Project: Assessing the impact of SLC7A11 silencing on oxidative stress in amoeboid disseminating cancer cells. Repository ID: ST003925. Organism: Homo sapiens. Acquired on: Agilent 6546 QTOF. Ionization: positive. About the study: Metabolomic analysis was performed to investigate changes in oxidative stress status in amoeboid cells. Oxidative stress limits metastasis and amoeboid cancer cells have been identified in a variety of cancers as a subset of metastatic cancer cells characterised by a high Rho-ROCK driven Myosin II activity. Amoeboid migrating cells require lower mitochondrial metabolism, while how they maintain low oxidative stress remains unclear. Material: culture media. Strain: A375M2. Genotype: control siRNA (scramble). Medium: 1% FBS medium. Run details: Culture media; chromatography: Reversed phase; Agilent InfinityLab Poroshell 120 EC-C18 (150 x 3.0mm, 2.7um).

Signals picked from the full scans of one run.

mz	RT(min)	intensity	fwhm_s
200.075	6.85	9.9e3	14
610.804	6.85	8.3e3	11
389.974	6.85	7.6e3	9
476.198	6.85	7.1e3	6
632.787	6.85	6.8e3	11
307.146	6.85	6.7e3	8
394.851	6.85	6.1e3	10
239.149	6.85	6.0e3	9
515.051	6.85	5.7e3	9
412.861	6.87	2.9e4	12
285.164	6.87	2.4e4	8
367.992	6.87	2.3e4	12
416.258	6.87	2.2e4	8
242.915	6.87	1.8e4	10
477.104	6.87	1.7e4	9
330.032	6.87	1.6e4	11
352.014	6.87	1.2e4	9
768.347	6.87	1.1e4	4
454.216	6.87	1.0e4	7
308.064	6.87	9.2e3	11
440.859	6.87	8.4e3	11
417.258	6.87	7.8e3	7
426.152	6.87	7.1e3	6
237.083	6.87	7.1e3	6
470.182	6.87	6.8e3	6
521.973	6.87	6.6e3	10
154.083	6.89	3.6e4	6
499.085	6.89	2.3e4	9
170.048	6.89	1.8e4	11
301.075	6.89	1.4e4	6
463.115	6.89	9.7e3	10
456.824	6.89	9.3e3	9
153.021	6.89	9.2e3	12
285.175	6.89	8.6e3	4
383.958	6.89	8.6e3	10
543.953	6.89	8.0e3	9
565.936	6.89	7.4e3	7
268.014	6.89	6.5e3	10
170.056	6.89	6.5e3	4
198.961	6.89	6.1e3	11
239.101	6.90	2.9e4	8
267.143	6.90	2.8e4	5
434.843	6.90	1.4e4	11
285.103	6.90	1.2e4	7
295.066	6.90	8.6e3	4
204.133	6.92	2.1e4	5
290.121	6.92	1.4e4	5
316.134	6.92	9.6e3	15
312.103	6.92	8.8e3	4
137.045	6.92	8.5e3	7
535.116	6.92	7.8e3	7
238.117	6.94	4.1e4	6
284.122	6.94	3.8e4	6
204.062	6.94	3.8e4	6
112.050	6.94	3.3e4	5
351.120	6.94	2.5e4	5
410.039	6.94	2.0e4	7
482.214	6.94	1.3e4	6
113.070	6.94	1.0e4	7
585.999	6.94	9.8e3	8
266.111	6.94	8.3e3	9
226.044	6.94	7.5e3	6
302.121	6.94	7.4e3	6
607.981	6.94	7.2e3	7
777.928	6.94	6.9e3	7
466.236	6.94	6.6e3	4
103.053	6.95	3.9e4	4
137.059	6.95	3.4e4	5
199.052	6.95	3.2e4	7
395.989	6.95	3.1e4	6
404.023	6.95	2.0e4	7
117.056	6.95	1.7e4	4
260.195	6.95	1.7e4	4
201.068	6.95	1.4e4	7
601.966	6.95	1.3e4	7
586.001	6.95	1.3e4	8
108.080	6.95	1.1e4	5
151.982	6.95	1.1e4	6
585.095	6.95	1.1e4	4
401.099	6.95	1.0e4	4
220.026	6.95	1.0e4	5
120.010	6.95	8.8e3	6
288.105	6.95	8.7e3	7
135.067	6.95	8.2e3	4
306.116	6.95	7.8e3	6
417.970	6.95	7.6e3	7
564.011	6.95	7.2e3	6
755.950	6.95	6.3e3	6
230.137	6.95	5.8e3	9
753.124	6.95	5.6e3	4
769.091	6.95	5.6e3	4
335.143	6.95	5.6e3	4
100.021	6.95	5.6e3	6
247.073	6.97	2.5e4	7
579.985	6.97	2.4e4	7
427.179	6.97	2.0e4	8
449.161	6.97	1.5e4	9
320.071	6.97	1.4e4	7
122.026	6.97	1.2e4	6
126.000	6.97	1.1e4	6
524.189	6.97	1.0e4	6
357.186	6.97	8.0e3	5
277.029	6.97	8.0e3	7
491.141	6.97	7.2e3	5
330.200	6.99	2.5e4	5
136.061	6.99	7.0e3	6
215.101	6.99	6.4e3	5
659.168	6.99	6.2e3	6
288.073	6.99	5.7e3	4
277.077	7.00	3.9e4	8
675.138	7.00	1.1e4	6
175.106	7.00	9.2e3	6
182.043	7.02	2.7e4	6
757.146	7.02	2.6e4	5
276.093	7.02	2.3e4	7
254.111	7.02	2.3e4	7
661.994	7.02	1.6e4	6
779.125	7.02	1.6e4	5
249.053	7.02	1.5e4	6
136.038	7.02	1.5e4	6
470.055	7.02	1.4e4	6
683.974	7.02	1.3e4	7
174.122	7.02	1.2e4	5
108.043	7.02	1.1e4	8
313.148	7.02	1.0e4	10
213.085	7.02	9.4e3	12
266.079	7.02	8.4e3	6
244.127	7.02	8.2e3	8
523.978	7.02	7.9e3	7
795.097	7.02	7.9e3	5
668.011	7.02	7.5e3	7
250.102	7.02	6.5e3	7
151.047	7.02	6.3e3	6
112.038	7.02	5.7e3	9
304.148	7.04	3.6e4	6
310.075	7.04	3.4e4	10
508.013	7.04	2.7e4	7
587.199	7.04	2.6e4	5
441.162	7.04	2.3e4	7
492.046	7.04	2.1e4	8
603.166	7.04	1.7e4	5
785.142	7.04	1.2e4	4
763.161	7.04	1.1e4	5
609.182	7.04	9.3e3	5
470.067	7.04	8.8e3	5
124.036	7.04	8.7e3	8
152.031	7.04	7.5e3	7
425.186	7.04	7.4e3	6
705.955	7.04	6.7e3	7
801.106	7.04	5.9e3	5
220.068	7.05	2.4e4	5
554.173	7.05	1.7e4	6
228.085	7.05	1.0e4	6
576.154	7.05	9.8e3	5
514.028	7.05	9.5e3	6
332.190	7.05	8.7e3	10
510.147	7.05	7.5e3	6
725.326	7.05	6.4e3	27
115.074	7.05	5.8e3	16
689.990	7.05	5.8e3	5
574.120	7.07	3.9e4	5
229.116	7.07	9.2e3	6
560.185	7.07	7.6e3	4
538.196	7.07	6.8e3	5
730.134	7.07	6.5e3	6
766.050	7.07	5.6e3	6
549.143	7.09	9.8e3	4
465.036	7.09	8.7e3	5
471.019	7.09	5.9e3	7
194.116	7.09	5.7e3	12
237.131	7.10	3.4e4	6
164.080	7.10	2.2e4	6
134.070	7.10	1.8e4	6
423.144	7.10	1.6e4	8
176.080	7.10	1.2e4	6
111.054	7.10	1.2e4	8
325.085	7.10	1.1e4	5
139.049	7.10	1.0e4	7
193.106	7.10	9.7e3	8
138.102	7.10	8.4e3	4
495.032	7.10	7.7e3	4
135.054	7.10	7.0e3	4
112.086	7.10	6.7e3	5
124.086	7.12	4.1e4	7
109.075	7.12	3.4e4	7
170.091	7.12	3.0e4	6
401.163	7.12	2.2e4	6
251.148	7.12	2.1e4	7
136.086	7.12	2.1e4	7
168.062	7.12	1.8e4	5
108.055	7.12	1.6e4	6
146.080	7.12	1.3e4	6
176.970	7.12	1.3e4	7
146.059	7.12	1.1e4	7
125.070	7.12	1.1e4	21
207.122	7.12	9.9e3	7
104.070	7.12	8.4e3	6
178.096	7.12	7.9e3	6
107.060	7.12	7.4e3	7
199.070	7.14	2.5e4	8
